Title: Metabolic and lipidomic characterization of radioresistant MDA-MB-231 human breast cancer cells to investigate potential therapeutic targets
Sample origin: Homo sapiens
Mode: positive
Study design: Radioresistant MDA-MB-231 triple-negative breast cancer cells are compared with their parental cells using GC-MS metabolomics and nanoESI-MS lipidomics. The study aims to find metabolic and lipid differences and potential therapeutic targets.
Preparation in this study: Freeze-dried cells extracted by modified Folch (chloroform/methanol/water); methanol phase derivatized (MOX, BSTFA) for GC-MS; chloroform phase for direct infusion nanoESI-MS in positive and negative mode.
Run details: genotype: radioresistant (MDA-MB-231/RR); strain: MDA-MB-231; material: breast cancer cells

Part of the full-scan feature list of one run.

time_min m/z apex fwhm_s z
1.68 734.6 3.2e4 5 1
1.68 684.9 2.7e4 9 -
1.68 775.4 2.5e4 2 -
1.68 1014.8 2.3e4 2 -
1.68 772.5 2.3e4 5 -
1.69 608.9 4.1e4 16 -
1.69 762.2 3.9e4 4 1
1.69 810.5 3.7e4 2 1
1.69 789.6 3.3e4 2 -
1.69 684.0 3.1e4 4 -
1.69 985.1 3.1e4 1 -
1.69 564.4 2.5e4 6 -
1.69 769.4 2.2e4 5 1
1.69 825.9 2.5e4 3 -
1.69 671.2 2.4e4 3 -
1.69 806.6 2.0e4 2 -
1.69 744.5 2.0e4 4 -
1.69 593.2 3.0e4 7 -
1.69 627.0 3.0e4 2 1
1.69 817.5 2.9e4 4 -
1.69 822.7 2.4e4 4 1
1.69 826.3 2.2e4 1 1
1.69 836.6 2.1e4 4 -
1.69 795.5 2.0e4 5 -
1.69 767.6 2.0e4 1 -
1.69 508.7 3.2e4 3 -
1.69 895.4 4.0e4 10 -
1.69 842.8 2.4e4 10 -
1.69 1168.1 2.3e4 4 -
1.69 806.2 2.0e4 7 -
1.70 746.3 3.0e4 3 -
1.70 986.2 2.7e4 2 -
1.70 808.4 2.7e4 9 -
1.70 777.2 2.4e4 4 -
1.70 774.2 2.3e4 6 -
1.70 1015.4 2.2e4 4 -
1.70 772.8 2.1e4 8 -
1.70 784.6 4.0e4 2 -
1.70 733.5 3.5e4 8 -
1.70 1035.7 3.3e4 1 -
1.70 1009.0 3.2e4 1 -
1.70 796.6 2.6e4 10 -
1.70 808.6 2.4e4 1 -
1.70 810.3 2.3e4 3 -
1.70 794.8 2.0e4 3 -
1.70 578.2 3.7e4 2 -
1.70 785.4 3.6e4 3 -
1.70 703.5 3.2e4 7 -
1.70 627.2 2.4e4 5 -
1.70 1071.5 2.3e4 2 -
1.70 730.5 2.2e4 5 -
1.70 1039.3 2.0e4 7 -
1.70 812.8 1.9e4 2 -
1.70 577.0 3.2e4 10 -
1.70 797.3 2.8e4 5 -
1.70 735.5 2.7e4 6 -
1.70 809.6 2.2e4 3 -
1.70 780.5 2.2e4 6 -
1.70 833.0 2.1e4 1 -
1.70 792.5 2.1e4 7 -
1.70 1054.2 2.0e4 2 -
1.70 816.8 3.0e4 1 -
1.70 641.1 2.5e4 3 -
1.70 685.9 2.5e4 5 -
1.70 1037.5 2.4e4 2 -
1.70 827.6 2.2e4 2 -
1.70 811.1 2.0e4 4 -
1.71 585.4 4.2e4 1 -
1.71 625.0 3.0e4 8 -
1.71 775.0 2.9e4 10 -
1.71 795.7 2.8e4 1 -
1.71 563.1 4.0e4 4 -
1.71 785.2 3.9e4 11 -
1.71 611.4 3.8e4 2 -
1.71 784.9 3.8e4 7 -
1.71 532.1 3.3e4 5 -
1.71 815.1 3.0e4 2 -
1.71 821.0 2.9e4 6 -
1.71 895.0 2.3e4 0 -
1.71 805.0 4.1e4 9 -
1.71 1008.9 3.8e4 7 -
1.71 810.4 2.4e4 11 -
1.71 1037.1 2.3e4 6 -
1.71 814.0 2.2e4 13 -
1.71 676.1 2.1e4 13 -
1.71 576.4 2.8e4 7 -
1.71 1168.4 2.6e4 7 1
1.71 504.6 2.2e4 6 -
1.71 1016.4 1.9e4 1 -
1.71 508.6 3.5e4 2 -
1.71 622.8 2.8e4 4 1
1.71 1038.7 2.3e4 3 -
1.72 1034.2 2.5e4 5 -
1.72 1043.7 2.1e4 9 -
1.72 809.1 2.5e4 3 -
1.72 613.1 2.5e4 5 -
1.72 484.9 2.2e4 6 -
1.72 1057.8 2.2e4 3 -
1.72 744.4 2.2e4 4 -
1.72 1034.6 2.1e4 5 -
1.72 1039.0 2.0e4 2 1
1.72 676.3 2.0e4 8 -
1.72 672.3 1.9e4 3 -
1.72 775.7 2.9e4 6 -
1.72 580.6 2.1e4 5 -
1.72 614.3 2.0e4 2 -
1.72 763.0 2.5e4 4 -
1.72 752.4 2.3e4 1 -
1.72 670.8 2.0e4 1 -
1.72 687.4 1.9e4 1 -
1.72 508.6 3.5e4 2 -
1.72 1040.4 2.3e4 5 1
1.72 828.6 2.2e4 7 1
1.72 718.7 2.1e4 2 -
1.72 719.6 2.0e4 5 -
1.73 768.4 3.2e4 9 -
1.73 768.4 2.9e4 5 -
1.73 718.2 2.6e4 2 -
1.73 811.7 2.5e4 2 -
1.73 1008.6 2.3e4 7 -
1.73 628.2 2.1e4 3 -
1.73 564.8 2.1e4 1 -
1.73 895.6 3.7e4 15 -
1.73 985.1 3.0e4 1 1
1.73 733.2 2.2e4 4 -
1.73 791.0 2.1e4 4 -
1.73 824.1 2.0e4 8 -
1.73 624.5 2.5e4 4 -
1.73 626.6 2.3e4 2 -
1.73 592.0 2.2e4 7 -
1.73 805.3 3.5e4 4 -
1.73 833.2 3.0e4 4 -
1.73 795.9 2.9e4 11 -
1.73 813.5 2.4e4 8 -
1.73 735.5 2.3e4 11 -
1.73 735.0 2.1e4 4 -
1.73 780.6 2.0e4 3 -
1.73 897.2 2.0e4 4 -
1.73 985.3 3.3e4 11 -
1.73 592.6 3.0e4 3 -
1.73 615.0 2.5e4 9 -
1.73 533.2 2.4e4 4 -
1.73 983.7 2.4e4 1 -
1.74 744.4 2.2e4 7 -
1.74 614.6 2.1e4 7 -
1.74 896.3 3.2e4 9 -
1.74 775.2 3.1e4 5 -
1.74 830.9 2.1e4 10 -
1.74 735.6 2.7e4 3 -
1.74 579.4 2.4e4 3 -
1.74 748.5 2.2e4 5 -
1.74 598.5 2.2e4 7 -
1.74 821.8 2.1e4 5 -
1.74 824.3 2.1e4 6 -
1.74 624.6 2.9e4 2 -
1.74 825.2 2.7e4 7 1
1.74 586.4 2.4e4 5 -
1.74 1043.6 2.1e4 11 -
1.75 732.0 3.0e4 1 -
1.75 795.7 2.6e4 4 -
1.75 1035.7 2.3e4 4 -
1.75 757.8 2.0e4 1 -
1.75 818.0 3.9e4 2 -
1.75 784.5 3.7e4 4 -
1.75 609.0 3.7e4 11 -
1.75 789.8 3.7e4 10 -
1.75 508.8 2.9e4 1 -
1.75 1033.7 2.3e4 6 -
1.75 692.5 2.2e4 1 -
1.75 894.7 2.3e4 4 -
1.75 606.3 2.0e4 2 -
1.75 1014.6 4.0e4 2 -
1.75 594.3 3.6e4 6 -
1.75 782.6 3.4e4 8 -
1.75 609.1 3.2e4 2 -
1.75 750.3 2.6e4 4 -
1.75 769.4 2.6e4 5 -
1.75 687.9 2.2e4 9 -
1.75 564.0 1.9e4 1 -
1.75 584.6 2.7e4 2 -
1.75 806.3 2.7e4 1 -
1.75 1057.0 2.0e4 1 -
1.75 730.5 2.0e4 7 -
1.76 734.5 3.2e4 3 -
1.76 607.7 2.7e4 5 -
1.76 796.7 2.6e4 16 1
1.76 776.7 2.6e4 11 -
1.76 623.4 2.4e4 5 -
1.76 607.9 2.7e4 2 -
1.76 986.7 2.6e4 2 1
1.76 640.8 2.1e4 3 -
1.76 703.2 2.1e4 2 -
1.76 676.8 2.1e4 3 -
1.76 782.6 3.1e4 5 -
1.76 616.1 2.6e4 2 -
1.76 734.1 2.5e4 1 -
1.76 685.3 2.5e4 4 -
1.76 835.2 2.5e4 3 -
1.76 794.2 2.3e4 6 -
1.76 1041.8 2.3e4 7 1
